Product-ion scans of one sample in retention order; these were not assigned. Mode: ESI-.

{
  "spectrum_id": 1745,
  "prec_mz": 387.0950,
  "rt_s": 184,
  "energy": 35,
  "peaks": [[68.995,95.6],[101.854,72.7],[131.917,100.0],[276.808,78.4]]
}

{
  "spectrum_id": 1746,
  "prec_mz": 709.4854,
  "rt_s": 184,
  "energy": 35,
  "peaks": [[155.162,80.2],[184.060,81.9],[380.246,100.0],[408.887,79.2],[629.866,95.9]]
}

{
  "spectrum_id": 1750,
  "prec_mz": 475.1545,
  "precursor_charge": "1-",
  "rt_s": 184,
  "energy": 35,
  "peaks": [[70.092,35.1],[74.035,34.1],[76.926,34.9],[124.168,32.3],[266.963,30.5],[314.701,33.3],[357.357,32.9],[475.156,100.0]]
}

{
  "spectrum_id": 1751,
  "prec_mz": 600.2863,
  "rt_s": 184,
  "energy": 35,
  "peaks": [[77.105,9.8],[105.142,10.2],[120.947,9.4],[130.174,11.3],[159.930,11.1],[237.193,12.5],[464.313,100.0],[532.300,23.2],[554.366,18.7]]
}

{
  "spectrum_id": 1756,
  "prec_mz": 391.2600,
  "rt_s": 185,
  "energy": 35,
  "peaks": [[86.933,10.9],[102.956,9.0],[168.125,10.0],[186.928,100.0],[186.937,17.8],[194.991,9.2],[221.828,10.2],[254.916,77.8]]
}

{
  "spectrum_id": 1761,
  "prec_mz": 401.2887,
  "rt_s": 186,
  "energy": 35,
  "peaks": [[76.934,67.2],[112.985,100.0],[120.048,69.7],[125.841,65.1],[148.171,65.4],[158.868,68.3]]
}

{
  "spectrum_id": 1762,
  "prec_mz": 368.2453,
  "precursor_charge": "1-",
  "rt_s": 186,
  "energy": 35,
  "peaks": [[70.052,6.2],[156.998,10.8],[158.822,8.9],[181.034,10.7],[183.050,12.1],[185.955,6.9],[199.044,25.4],[224.076,43.8],[264.034,11.9],[268.066,15.4],[296.097,32.7],[324.092,100.0],[354.939,7.7]]
}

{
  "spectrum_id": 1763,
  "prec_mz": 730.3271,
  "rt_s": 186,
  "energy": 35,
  "peaks": [[94.051,20.7],[100.933,45.8],[115.921,31.7],[158.975,61.7],[458.021,26.4],[462.288,94.4],[492.806,23.7],[552.335,41.8],[594.387,66.9],[613.331,23.8],[643.276,23.2],[684.437,100.0]]
}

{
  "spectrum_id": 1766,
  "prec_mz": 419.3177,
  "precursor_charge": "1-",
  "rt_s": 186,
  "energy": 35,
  "peaks": [[64.967,22.1],[89.024,100.0],[143.059,21.9],[148.956,41.6],[254.804,22.9],[268.236,22.7],[297.879,23.0],[357.281,55.4]]
}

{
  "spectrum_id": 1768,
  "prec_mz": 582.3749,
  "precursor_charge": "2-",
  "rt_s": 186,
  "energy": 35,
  "peaks": [[147.294,26.0],[147.302,34.4],[147.312,68.7],[147.322,27.0],[147.331,26.4],[173.403,88.8],[173.412,21.6],[176.031,18.4],[260.277,17.5],[278.559,17.0],[297.278,61.4],[348.343,17.2],[416.171,18.8],[522.354,100.0],[737.497,17.5],[806.716,17.7],[1129.094,19.2],[1159.418,19.4]]
}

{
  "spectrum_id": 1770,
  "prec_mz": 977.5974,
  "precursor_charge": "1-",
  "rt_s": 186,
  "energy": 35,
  "peaks": [[103.981,9.4],[131.025,11.1],[141.072,11.5],[171.867,11.9],[182.952,12.6],[193.130,14.3],[210.262,12.5],[227.765,14.5],[257.880,14.9],[291.006,15.1],[299.893,14.3],[409.865,14.6],[437.254,18.3],[655.420,100.0],[720.288,16.2],[945.490,18.4]]
}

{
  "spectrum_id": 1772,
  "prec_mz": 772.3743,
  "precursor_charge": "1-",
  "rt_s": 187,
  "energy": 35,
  "peaks": [[100.933,83.2],[106.009,16.1],[115.920,35.2],[147.880,18.7],[154.883,20.2],[158.974,88.5],[172.127,19.3],[200.772,21.4],[224.008,21.4],[226.273,23.3],[338.057,22.8],[436.653,21.5],[462.284,72.0],[508.280,100.0],[594.378,63.2],[601.925,23.9],[681.784,31.0],[728.886,24.2]]
}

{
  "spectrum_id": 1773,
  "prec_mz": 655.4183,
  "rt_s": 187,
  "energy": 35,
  "peaks": [[91.021,98.0],[92.045,27.4],[93.001,35.4],[100.933,31.5],[148.838,28.0],[165.040,100.0],[191.224,26.6],[193.918,27.8],[223.027,63.0],[322.383,27.5],[655.418,75.0]]
}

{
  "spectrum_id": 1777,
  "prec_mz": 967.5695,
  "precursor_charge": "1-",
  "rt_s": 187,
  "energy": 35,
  "peaks": [[110.047,46.8],[115.916,45.1],[200.892,71.2],[222.847,67.2],[276.790,77.2],[459.826,74.0],[523.747,77.1],[655.418,100.0]]
}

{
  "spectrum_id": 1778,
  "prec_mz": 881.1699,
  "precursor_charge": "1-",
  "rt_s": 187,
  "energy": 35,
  "peaks": [[121.894,52.3],[171.820,71.4],[173.156,79.1],[184.190,65.9],[187.160,75.6],[211.883,81.9],[222.797,79.0],[223.026,84.8],[370.730,80.1],[413.416,79.6],[608.481,100.0],[781.048,97.4]]
}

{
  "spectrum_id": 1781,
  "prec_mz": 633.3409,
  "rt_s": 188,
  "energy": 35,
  "peaks": [[163.808,89.0],[173.111,90.1],[269.993,93.0],[307.042,94.3],[461.861,98.2],[494.242,100.0]]
}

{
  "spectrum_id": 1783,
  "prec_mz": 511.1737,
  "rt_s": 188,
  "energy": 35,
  "peaks": [[90.955,13.5],[102.956,38.9],[112.995,14.8],[123.861,14.1],[234.795,13.0],[238.930,31.9],[260.881,14.7],[315.061,31.5],[333.072,100.0],[345.227,13.0],[348.094,14.9],[465.168,61.0]]
}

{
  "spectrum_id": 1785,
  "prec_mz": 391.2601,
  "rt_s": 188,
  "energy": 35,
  "peaks": [[77.003,10.2],[93.112,11.4],[148.871,9.8],[186.928,100.0],[186.938,26.2],[218.935,10.4],[254.916,76.0],[263.123,12.1],[275.334,12.0],[363.904,13.4]]
}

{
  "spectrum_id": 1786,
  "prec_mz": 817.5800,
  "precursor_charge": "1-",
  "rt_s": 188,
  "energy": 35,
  "peaks": [[102.883,21.7],[135.006,23.7],[168.816,29.5],[193.954,30.9],[269.750,34.5],[290.930,35.5],[394.695,33.9],[582.424,33.0],[817.580,100.0]]
}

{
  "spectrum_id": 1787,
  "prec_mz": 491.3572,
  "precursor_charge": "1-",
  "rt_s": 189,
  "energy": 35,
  "peaks": [[81.881,57.5],[89.024,83.3],[96.960,93.3],[100.933,70.0],[123.915,69.0],[158.974,100.0],[203.020,54.6],[244.735,62.2]]
}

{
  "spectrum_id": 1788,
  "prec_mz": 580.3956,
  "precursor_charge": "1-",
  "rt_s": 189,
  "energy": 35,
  "peaks": [[85.097,18.1],[112.985,15.7],[166.895,23.5],[232.044,17.1],[324.816,16.6],[517.396,18.3],[520.376,100.0]]
}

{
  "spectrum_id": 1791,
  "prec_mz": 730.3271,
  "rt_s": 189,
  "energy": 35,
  "peaks": [[84.987,22.4],[100.934,71.5],[106.146,29.0],[115.921,39.5],[117.836,22.5],[158.975,76.6],[171.903,28.7],[462.288,85.3],[552.338,100.0],[563.209,23.4],[594.385,63.4],[642.324,24.5],[684.437,99.6]]
}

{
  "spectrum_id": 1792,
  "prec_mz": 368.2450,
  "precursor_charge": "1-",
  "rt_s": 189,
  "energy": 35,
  "peaks": [[71.057,9.6],[94.856,8.5],[181.033,9.4],[183.050,14.1],[199.045,38.4],[224.076,50.6],[251.998,15.6],[252.107,9.5],[268.066,23.5],[296.097,43.2],[324.092,100.0]]
}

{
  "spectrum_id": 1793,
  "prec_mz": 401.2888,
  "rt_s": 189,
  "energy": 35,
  "peaks": [[88.833,15.5],[103.608,15.8],[112.985,24.9],[147.297,31.8],[147.307,57.8],[147.317,63.1],[147.326,25.3],[147.334,20.8],[173.404,100.0],[173.412,25.0],[207.687,16.4],[208.995,15.2],[227.790,16.2],[302.585,15.3]]
}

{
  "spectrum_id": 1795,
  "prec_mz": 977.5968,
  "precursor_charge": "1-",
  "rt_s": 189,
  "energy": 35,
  "peaks": [[110.148,14.2],[160.189,16.1],[161.136,17.1],[184.172,15.8],[197.151,17.1],[249.938,19.9],[279.199,20.8],[314.887,19.0],[333.101,19.8],[352.428,19.7],[589.977,22.8],[655.419,100.0],[719.726,22.9],[932.368,22.7]]
}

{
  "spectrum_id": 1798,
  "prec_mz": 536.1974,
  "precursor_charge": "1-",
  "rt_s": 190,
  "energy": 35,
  "peaks": [[199.794,51.8],[225.999,62.7],[358.094,97.0],[479.421,52.0],[490.191,100.0]]
}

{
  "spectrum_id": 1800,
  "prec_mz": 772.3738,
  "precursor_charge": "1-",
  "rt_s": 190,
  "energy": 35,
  "peaks": [[100.933,73.1],[115.920,27.4],[122.993,17.8],[145.151,19.3],[158.974,100.0],[177.127,25.1],[211.246,21.4],[226.084,21.7],[244.012,23.2],[265.888,21.9],[277.704,21.0],[462.285,55.0],[508.280,52.6],[514.894,23.2],[594.381,64.3],[614.156,24.8],[726.481,58.8],[736.644,26.0]]
}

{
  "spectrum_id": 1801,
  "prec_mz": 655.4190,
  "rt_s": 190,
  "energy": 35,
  "peaks": [[100.933,35.4],[158.975,35.7],[225.101,29.2],[277.180,32.2],[347.220,33.4],[385.759,31.4],[499.722,34.8],[517.889,26.0],[655.418,100.0]]
}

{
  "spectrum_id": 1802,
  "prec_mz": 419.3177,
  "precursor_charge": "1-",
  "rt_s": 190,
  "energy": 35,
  "peaks": [[66.012,17.5],[89.024,100.0],[124.052,17.6],[148.956,48.3],[239.931,18.2],[278.970,23.1],[309.776,18.3],[357.281,37.1]]
}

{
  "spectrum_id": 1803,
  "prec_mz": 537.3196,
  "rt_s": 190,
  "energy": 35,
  "peaks": [[106.083,9.1],[127.000,8.3],[189.914,8.4],[275.715,7.6],[308.151,8.9],[440.906,8.2],[459.325,100.0],[508.851,8.3]]
}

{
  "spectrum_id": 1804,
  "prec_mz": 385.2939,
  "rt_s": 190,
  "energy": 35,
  "peaks": [[112.985,100.0],[131.960,4.5],[180.912,14.9],[180.972,15.2],[197.949,4.7],[208.894,5.2],[248.899,13.4],[248.959,7.5]]
}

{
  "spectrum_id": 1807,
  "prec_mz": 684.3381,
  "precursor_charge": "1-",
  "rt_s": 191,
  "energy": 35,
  "peaks": [[106.061,28.1],[112.985,100.0],[214.915,29.6],[357.182,29.3],[404.496,31.5],[473.520,33.6],[485.730,36.6],[498.863,32.4],[506.320,73.2],[557.696,30.2],[638.414,41.3]]
}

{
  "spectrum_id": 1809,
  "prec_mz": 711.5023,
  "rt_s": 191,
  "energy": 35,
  "peaks": [[93.990,75.2],[123.849,79.8],[197.160,82.2],[203.060,78.0],[214.787,74.2],[279.233,84.6],[308.783,86.8],[411.028,80.9],[526.629,91.0],[602.602,100.0],[616.539,81.1]]
}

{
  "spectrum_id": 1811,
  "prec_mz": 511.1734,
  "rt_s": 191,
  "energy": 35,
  "peaks": [[92.934,13.5],[102.956,33.5],[105.083,12.3],[112.985,26.3],[136.830,13.0],[228.014,16.9],[238.930,14.6],[255.791,16.2],[286.008,15.9],[315.061,20.5],[327.912,15.7],[333.072,100.0],[374.844,18.9],[417.446,15.2],[465.168,68.8]]
}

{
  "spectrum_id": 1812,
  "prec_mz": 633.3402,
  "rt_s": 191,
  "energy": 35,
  "peaks": [[98.048,78.9],[228.250,77.1],[250.195,100.0],[263.820,87.3]]
}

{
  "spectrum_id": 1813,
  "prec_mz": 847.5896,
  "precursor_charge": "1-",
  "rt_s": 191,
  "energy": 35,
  "peaks": [[93.954,48.1],[97.886,54.1],[112.871,62.5],[115.910,54.2],[123.876,68.2],[172.042,77.1],[223.793,78.8],[302.904,90.2],[311.188,84.9],[336.010,93.7],[552.498,100.0]]
}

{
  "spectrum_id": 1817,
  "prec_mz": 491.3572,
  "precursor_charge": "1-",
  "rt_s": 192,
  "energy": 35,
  "peaks": [[89.024,83.0],[100.933,100.0],[141.995,62.6],[158.974,72.6],[202.895,78.5],[433.696,76.0]]
}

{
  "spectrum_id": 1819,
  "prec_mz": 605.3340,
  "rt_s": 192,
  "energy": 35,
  "peaks": [[100.933,100.0],[112.985,59.1],[115.920,63.4],[158.975,58.6],[374.353,26.1]]
}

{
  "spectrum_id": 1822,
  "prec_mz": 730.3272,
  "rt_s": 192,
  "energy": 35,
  "peaks": [[100.934,81.4],[115.921,41.0],[133.937,21.5],[137.942,20.7],[158.976,62.5],[337.886,24.2],[359.351,22.9],[462.288,100.0],[552.336,78.3],[594.387,49.3],[684.434,68.9]]
}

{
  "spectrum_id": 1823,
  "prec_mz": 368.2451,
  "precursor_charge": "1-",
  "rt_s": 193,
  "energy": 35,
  "peaks": [[63.928,10.1],[106.068,11.3],[156.998,13.3],[187.053,11.3],[199.044,20.3],[216.108,10.1],[224.076,64.4],[266.013,12.6],[268.065,12.8],[296.096,61.8],[324.091,100.0]]
}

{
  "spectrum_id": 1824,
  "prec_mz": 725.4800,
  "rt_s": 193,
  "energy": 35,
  "peaks": [[96.010,73.4],[106.052,88.1],[136.113,69.5],[148.960,70.1],[220.909,73.6],[316.889,100.0],[324.716,87.3],[380.111,78.8],[382.406,80.4]]
}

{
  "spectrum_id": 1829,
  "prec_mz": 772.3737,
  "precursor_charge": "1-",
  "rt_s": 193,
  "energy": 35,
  "peaks": [[100.933,80.8],[103.074,13.2],[108.876,14.7],[115.920,26.7],[127.826,19.6],[141.979,18.7],[158.974,100.0],[175.105,23.1],[195.152,25.5],[331.917,25.5],[361.235,31.2],[414.919,30.5],[431.789,28.5],[462.283,49.6],[594.381,61.6],[726.478,57.0]]
}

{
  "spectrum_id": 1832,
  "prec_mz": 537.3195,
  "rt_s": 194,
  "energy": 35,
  "peaks": [[71.896,5.8],[112.985,8.6],[123.975,5.6],[138.961,5.1],[174.000,6.4],[374.202,6.6],[453.150,5.1],[459.325,100.0],[479.356,6.6],[513.093,5.5]]
}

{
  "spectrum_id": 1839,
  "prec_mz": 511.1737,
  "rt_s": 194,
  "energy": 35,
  "peaks": [[70.085,22.3],[100.933,23.3],[102.956,48.9],[105.146,21.4],[123.881,23.7],[124.989,18.6],[238.930,30.9],[260.295,24.5],[306.918,29.2],[315.061,35.7],[333.071,100.0],[427.807,21.0],[465.168,87.1],[478.951,32.2]]
}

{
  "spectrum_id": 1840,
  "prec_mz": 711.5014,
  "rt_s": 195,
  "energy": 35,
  "peaks": [[118.841,79.6],[272.145,100.0],[287.783,83.9],[316.892,86.9]]
}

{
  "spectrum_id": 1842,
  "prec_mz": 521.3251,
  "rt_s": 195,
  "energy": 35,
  "peaks": [[82.027,9.2],[112.985,93.0],[123.932,9.0],[163.112,63.9],[229.128,9.4],[245.281,8.6],[248.899,35.7],[248.959,41.9],[287.841,10.9],[316.886,31.6],[316.947,20.0],[384.872,16.6],[406.864,17.6],[460.297,58.4],[475.320,54.0],[477.393,100.0],[477.419,8.7]]
}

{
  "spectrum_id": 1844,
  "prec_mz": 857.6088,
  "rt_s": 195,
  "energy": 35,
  "peaks": [[95.063,16.3],[99.006,17.8],[112.924,19.6],[130.916,23.4],[136.952,22.5],[139.077,20.9],[184.799,24.0],[185.811,29.9],[198.943,27.6],[219.240,30.6],[319.246,32.2],[432.237,32.2],[435.913,33.0],[472.134,36.2],[515.077,32.4],[857.610,100.0]]
}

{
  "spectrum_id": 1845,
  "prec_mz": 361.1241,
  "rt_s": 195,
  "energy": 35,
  "peaks": [[61.988,100.0],[90.025,8.2],[176.156,7.1],[183.133,7.0]]
}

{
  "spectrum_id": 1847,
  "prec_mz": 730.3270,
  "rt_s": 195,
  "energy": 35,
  "peaks": [[97.961,24.0],[100.934,63.7],[115.921,43.0],[132.012,20.1],[158.976,68.4],[165.064,23.3],[227.290,23.3],[233.080,20.8],[437.102,29.9],[462.287,86.1],[552.337,60.0],[594.385,52.1],[623.972,27.1],[684.437,100.0]]
}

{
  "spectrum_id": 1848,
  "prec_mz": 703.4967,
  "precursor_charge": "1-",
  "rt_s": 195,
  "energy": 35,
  "peaks": [[126.891,51.6],[188.781,44.9],[236.931,47.0],[255.232,100.0]]
}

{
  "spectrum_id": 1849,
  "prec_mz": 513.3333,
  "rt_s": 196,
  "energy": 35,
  "peaks": [[81.092,89.7],[226.840,96.4],[246.954,94.8],[345.096,100.0]]
}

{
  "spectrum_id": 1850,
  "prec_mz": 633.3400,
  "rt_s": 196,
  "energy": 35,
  "peaks": [[293.698,93.0],[311.124,100.0],[431.699,87.3],[602.213,92.8]]
}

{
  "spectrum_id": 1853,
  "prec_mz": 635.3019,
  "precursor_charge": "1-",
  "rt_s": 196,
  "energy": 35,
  "peaks": [[100.933,100.0],[106.110,29.7],[111.113,29.3],[111.863,29.7],[115.920,69.5],[139.954,28.6],[158.975,95.4],[486.775,32.2],[585.381,34.0]]
}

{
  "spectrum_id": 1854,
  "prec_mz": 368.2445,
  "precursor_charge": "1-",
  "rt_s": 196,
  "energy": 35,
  "peaks": [[70.049,10.1],[92.126,9.8],[106.097,10.3],[123.848,11.7],[152.157,10.5],[183.049,17.3],[193.083,9.6],[199.045,27.0],[224.076,75.7],[226.018,11.3],[251.997,11.7],[252.879,12.0],[266.015,12.9],[266.032,11.4],[268.066,21.0],[296.097,42.3],[321.677,11.5],[324.092,100.0]]
}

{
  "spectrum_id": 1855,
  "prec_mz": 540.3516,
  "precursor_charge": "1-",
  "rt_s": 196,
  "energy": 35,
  "peaks": [[71.970,89.0],[228.050,93.9],[249.923,96.0],[267.141,90.6],[397.263,94.9],[467.670,95.2],[516.379,100.0]]
}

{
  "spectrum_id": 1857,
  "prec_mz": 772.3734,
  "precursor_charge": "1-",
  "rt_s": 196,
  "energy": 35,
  "peaks": [[87.086,20.1],[100.933,73.5],[108.925,21.0],[115.920,73.9],[156.118,26.7],[158.974,100.0],[163.971,24.6],[252.871,28.6],[319.009,33.4],[323.726,35.6],[333.102,28.9],[397.889,38.2],[462.283,39.2],[594.383,71.2],[696.183,40.4],[726.474,50.1]]
}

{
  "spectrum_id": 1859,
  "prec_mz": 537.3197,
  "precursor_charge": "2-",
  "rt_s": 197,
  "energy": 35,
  "peaks": [[163.860,10.3],[165.752,9.8],[173.404,100.0],[211.110,10.7],[222.607,9.7],[253.876,9.4],[255.429,11.8],[288.895,10.1],[359.095,16.0],[397.096,10.7],[405.463,12.4],[445.088,10.9],[459.324,76.9],[491.190,14.8],[599.667,12.8],[631.567,12.6],[893.731,13.3],[945.033,12.1]]
}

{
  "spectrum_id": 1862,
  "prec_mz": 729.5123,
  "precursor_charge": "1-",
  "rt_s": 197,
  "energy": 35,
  "peaks": [[281.249,100.0],[292.168,31.6],[510.773,30.6],[630.081,28.5],[726.941,36.2]]
}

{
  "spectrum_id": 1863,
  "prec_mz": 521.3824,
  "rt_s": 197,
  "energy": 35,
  "peaks": [[83.912,9.7],[106.111,10.6],[112.985,100.0],[157.073,11.3],[163.112,58.3],[180.912,16.1],[202.033,9.1],[248.899,42.7],[248.959,38.0],[316.885,27.1],[384.873,12.2],[406.863,11.3],[418.249,11.6],[455.752,10.6],[460.297,76.0],[475.320,58.0],[477.393,86.9]]
}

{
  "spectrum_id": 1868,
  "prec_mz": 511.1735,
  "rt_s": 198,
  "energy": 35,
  "peaks": [[79.950,14.3],[85.122,13.5],[102.956,46.8],[112.985,18.6],[118.896,13.7],[165.017,15.7],[238.930,21.2],[254.271,14.2],[260.881,20.2],[315.062,20.9],[333.071,100.0],[465.169,45.2]]
}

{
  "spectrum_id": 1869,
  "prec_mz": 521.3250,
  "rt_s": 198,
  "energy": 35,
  "peaks": [[96.940,9.6],[112.985,100.0],[163.112,37.9],[180.912,10.8],[180.972,20.4],[221.833,9.7],[248.899,53.0],[248.959,26.8],[316.885,19.3],[316.946,18.2],[357.045,10.8],[384.873,18.1],[460.297,72.0],[475.320,54.4],[475.354,10.5],[477.393,70.2],[502.081,10.3]]
}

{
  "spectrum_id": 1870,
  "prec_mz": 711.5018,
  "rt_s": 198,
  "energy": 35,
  "peaks": [[111.147,52.8],[281.249,100.0],[323.911,50.6],[396.310,54.1],[417.065,58.9]]
}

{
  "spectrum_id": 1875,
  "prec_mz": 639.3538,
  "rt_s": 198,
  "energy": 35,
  "peaks": [[79.027,11.4],[100.933,82.1],[115.920,45.0],[158.975,100.0],[204.758,12.5],[605.318,12.3]]
}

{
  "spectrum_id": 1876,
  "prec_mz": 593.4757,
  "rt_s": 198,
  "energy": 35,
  "peaks": [[83.050,19.9],[107.942,22.5],[112.985,100.0],[116.876,23.7],[144.854,23.3],[218.131,23.7],[281.247,41.0],[311.221,69.6],[470.003,21.3],[489.475,21.8],[575.291,25.3],[593.475,57.9]]
}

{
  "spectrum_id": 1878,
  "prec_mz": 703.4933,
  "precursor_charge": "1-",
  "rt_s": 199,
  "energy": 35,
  "peaks": [[120.079,42.8],[148.156,45.1],[189.204,44.9],[255.233,100.0],[345.171,41.0],[417.079,40.3]]
}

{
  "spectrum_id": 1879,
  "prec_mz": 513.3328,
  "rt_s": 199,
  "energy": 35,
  "peaks": [[76.987,84.1],[81.034,96.9],[115.920,94.8],[393.473,100.0],[477.248,94.0],[487.082,98.8]]
}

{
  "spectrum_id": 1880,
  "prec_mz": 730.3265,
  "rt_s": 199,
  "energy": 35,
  "peaks": [[89.975,17.1],[96.938,16.2],[100.934,55.0],[115.921,31.1],[158.976,96.0],[225.974,17.5],[281.249,22.3],[462.288,72.9],[542.219,16.6],[552.338,74.0],[594.384,44.8],[684.435,100.0]]
}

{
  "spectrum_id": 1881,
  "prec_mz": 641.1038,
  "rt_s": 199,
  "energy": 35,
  "peaks": [[100.933,25.0],[149.009,20.5],[158.974,24.9],[159.975,19.1],[165.040,21.5],[175.144,15.4],[225.006,31.7],[282.994,25.6],[299.025,51.6],[357.013,89.5],[358.994,16.9],[366.811,16.2],[373.043,76.2],[388.404,18.2],[463.272,100.0],[505.318,49.6],[595.368,74.6],[634.486,16.0]]
}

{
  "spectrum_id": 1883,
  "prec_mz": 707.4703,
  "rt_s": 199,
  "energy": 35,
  "peaks": [[82.006,92.0],[159.881,100.0],[240.302,83.3],[274.842,96.4],[324.894,85.6],[517.535,97.2],[608.894,93.9]]
}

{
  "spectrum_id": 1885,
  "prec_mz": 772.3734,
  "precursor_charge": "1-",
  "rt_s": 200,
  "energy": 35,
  "peaks": [[93.883,12.0],[100.930,12.7],[100.933,100.0],[115.920,54.7],[135.129,18.8],[152.183,20.9],[158.975,84.5],[159.138,23.2],[219.921,21.8],[324.805,25.1],[397.899,25.5],[462.284,95.9],[503.663,27.6],[594.380,98.3],[726.478,34.4]]
}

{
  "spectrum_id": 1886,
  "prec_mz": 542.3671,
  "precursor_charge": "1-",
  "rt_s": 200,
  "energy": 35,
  "peaks": [[75.451,20.0],[77.052,19.2],[77.593,20.1],[78.415,20.2],[80.711,20.3],[87.287,22.3],[90.370,22.5],[147.284,25.1],[147.293,36.7],[147.302,51.4],[147.312,90.6],[147.321,49.6],[147.330,37.4],[173.402,100.0],[173.411,71.8],[362.529,22.6]]
}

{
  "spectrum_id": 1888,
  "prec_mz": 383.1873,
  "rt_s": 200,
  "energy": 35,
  "peaks": [[71.054,1.3],[84.938,4.3],[91.970,1.3],[99.925,9.0],[100.933,5.0],[115.920,3.7],[116.928,36.6],[123.915,1.4],[178.896,1.3],[178.947,1.3],[188.833,1.4],[212.965,1.4],[257.867,1.4],[265.099,1.2],[306.863,1.4],[321.186,1.8],[339.197,1.8],[383.187,100.0]]
}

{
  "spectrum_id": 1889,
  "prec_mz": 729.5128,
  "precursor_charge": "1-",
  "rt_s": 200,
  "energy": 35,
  "peaks": [[100.933,22.3],[115.921,13.4],[123.860,14.1],[146.972,10.3],[146.978,10.2],[158.976,39.6],[239.185,10.6],[282.253,12.5],[283.264,17.8],[375.239,26.7],[462.288,81.6],[490.598,11.8],[551.396,12.8],[552.338,86.8],[554.316,12.9],[569.508,13.6],[594.386,63.2],[684.436,100.0]]
}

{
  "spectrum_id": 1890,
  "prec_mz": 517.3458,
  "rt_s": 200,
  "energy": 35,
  "peaks": [[103.122,21.7],[112.985,52.3],[123.963,21.9],[137.060,47.8],[244.887,39.1],[341.303,60.8],[388.005,23.5],[419.351,100.0],[421.358,27.2],[456.456,23.7],[479.371,44.9]]
}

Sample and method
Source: Homo sapiens
Mass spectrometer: Obitrap ID-X Tribrid
This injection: time: 2-10 days (fresh, pre-placement); method: HILIC, negative ESI, metabolomics; material: tibial bone; clinical group: deceased body donor; decomposition stage: Fresh
Data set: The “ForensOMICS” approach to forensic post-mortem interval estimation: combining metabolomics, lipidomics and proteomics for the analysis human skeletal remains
